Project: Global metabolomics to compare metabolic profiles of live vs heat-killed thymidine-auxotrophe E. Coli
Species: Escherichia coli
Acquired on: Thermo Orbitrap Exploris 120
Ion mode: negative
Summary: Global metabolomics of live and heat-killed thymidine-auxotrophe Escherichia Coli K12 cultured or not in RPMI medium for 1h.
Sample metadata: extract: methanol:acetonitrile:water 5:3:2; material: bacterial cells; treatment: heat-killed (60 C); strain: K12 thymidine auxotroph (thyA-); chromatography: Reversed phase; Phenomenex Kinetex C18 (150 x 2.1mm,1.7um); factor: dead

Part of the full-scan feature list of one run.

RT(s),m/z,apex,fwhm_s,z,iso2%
226,286.910,6.1e4,1,-,-
226,268.928,6.1e4,2,-,-
226,408.735,5.5e4,2,-,-
226,538.751,6.2e5,2,1,71
226,123.902,5.4e5,5,-,-
226,240.077,3.7e5,11,-,-
226,154.919,2.4e5,2,-,-
226,241.217,2.1e5,21,-,-
226,260.873,1.8e5,2,-,-
226,216.909,1.5e5,1,-,-
226,294.815,1.5e5,2,-,-
226,368.879,1.4e5,2,-,-
226,542.744,1.4e5,2,-,-
226,666.714,1.4e5,2,1,67
226,366.883,1.2e5,2,-,-
226,300.098,1.0e5,5,-,-
226,224.948,9.9e4,2,-,-
226,323.876,9.5e4,3,-,-
226,301.874,9.3e4,4,-,-
226,156.916,8.9e4,2,-,-
226,213.150,6.5e4,4,-,-
226,376.791,5.6e4,1,-,-
226,398.841,5.1e4,1,-,-
226,558.757,4.4e5,2,1,59
226,99.971,1.4e5,4,-,-
226,143.108,1.2e5,5,-,-
226,127.897,9.4e4,5,-,-
226,296.812,5.4e4,3,-,-
226,380.847,5.6e5,5,-,-
226,522.783,3.5e5,2,1,-
226,478.786,2.7e5,2,1,-
226,253.217,1.9e5,22,-,-
226,178.858,1.3e5,2,-,-
226,160.934,1.3e5,5,-,-
226,616.729,1.2e5,2,-,-
226,664.718,1.2e5,2,-,-
226,536.756,1.2e5,2,-,-
226,502.775,1.1e5,2,-,-
226,420.806,1.1e5,3,-,-
226,176.901,8.7e4,2,-,-
